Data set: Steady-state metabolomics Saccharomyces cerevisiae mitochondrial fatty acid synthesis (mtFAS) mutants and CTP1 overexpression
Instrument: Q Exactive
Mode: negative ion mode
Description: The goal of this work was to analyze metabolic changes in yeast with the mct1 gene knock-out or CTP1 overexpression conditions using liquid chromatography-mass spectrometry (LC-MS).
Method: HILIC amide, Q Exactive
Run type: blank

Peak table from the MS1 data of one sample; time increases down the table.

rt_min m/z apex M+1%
1.25 149.036 2.4e6 -
1.25 103.018 1.9e6 -
1.25 173.058 1.8e6 -
1.25 344.137 1.6e6 -
1.25 271.095 1.4e6 -
1.25 190.081 1.2e6 -
1.25 134.000 1.2e6 -
1.25 123.031 1.2e6 -
1.25 206.047 1.2e6 -
1.25 137.941 1.1e6 -
1.25 212.077 1.1e6 -
1.25 143.045 1.1e6 -
1.25 192.089 1.1e6 -
1.25 315.111 1.1e6 -
1.26 309.121 1.5e6 -
1.26 145.028 1.2e6 -
1.27 145.041 1.2e6 -
1.27 106.046 1.8e6 -
1.28 104.026 6.5e6 -
1.28 146.047 4.6e6 -
1.28 172.071 4.1e6 -
1.28 117.046 3.9e6 -
1.28 106.046 3.5e6 -
1.28 129.034 3.0e6 -
1.28 190.062 2.5e6 -
1.28 151.063 2.3e6 -
1.28 185.058 2.1e6 -
1.28 97.005 1.7e6 -
1.28 168.057 1.7e6 -
1.28 215.057 1.7e6 -
1.28 250.109 1.1e6 -
1.28 163.026 1.1e6 -
1.28 180.057 9.4e5 -
1.30 106.045 6.1e6 -
1.30 82.030 5.6e6 -
1.30 102.010 3.1e6 -
1.30 106.046 2.9e6 -
1.30 128.026 2.0e6 -
1.31 251.105 6.1e6 -
1.31 276.100 4.4e6 -
1.31 291.111 4.2e6 -
1.31 250.084 4.0e6 -
1.31 279.111 3.8e6 -
1.31 303.111 3.4e6 -
1.31 293.127 2.9e6 -
1.31 236.094 2.8e6 -
1.31 280.131 2.8e6 -
1.31 254.116 2.8e6 -
1.31 344.137 2.6e6 -
1.31 171.031 2.5e6 -
1.31 262.084 2.5e6 -
1.31 292.131 2.5e6 -
1.31 332.137 2.3e6 -
1.31 238.073 2.3e6 -
1.31 185.058 2.0e6 -
1.31 307.142 2.0e6 -
1.31 173.058 2.0e6 -
1.31 279.100 1.9e6 -
1.31 254.105 1.9e6 -
1.31 330.122 1.8e6 -
1.31 318.122 1.8e6 -
1.31 315.111 1.8e6 -
1.31 321.121 1.8e6 -
1.31 253.103 1.8e6 -
1.31 320.137 1.7e6 -
1.31 188.083 1.6e6 -
1.31 323.137 1.5e6 -
1.31 346.153 1.5e6 -
1.31 197.066 1.5e6 -
1.31 310.142 1.4e6 -
1.31 275.105 1.4e6 -
1.31 198.085 1.3e6 -
1.31 319.106 1.3e6 -
1.31 306.147 1.1e6 -
1.31 152.083 1.1e6 -
1.31 183.051 1.1e6 -
1.31 342.122 1.1e6 -
1.31 283.095 1.0e6 -
1.31 278.079 1.0e6 -
1.31 305.127 4.1e6 -
1.31 335.137 1.6e6 -
1.31 331.142 1.4e6 -
1.31 248.069 1.3e6 -
1.31 371.148 1.2e6 -
1.31 295.142 1.2e6 -
1.31 349.153 1.0e6 -
1.31 308.126 2.1e6 -
1.31 329.127 1.5e6 -
1.31 306.122 1.2e6 -
1.31 267.136 1.2e6 -
1.33 226.110 3.1e6 -
1.33 91.034 2.9e6 -
1.33 202.110 2.2e6 -
1.33 246.099 1.4e6 -
1.33 271.131 1.2e6 -
1.33 137.083 1.2e6 -
1.33 322.142 9.5e5 -
1.34 158.073 6.6e6 -
1.34 224.094 6.5e6 -
1.34 181.052 6.4e6 -
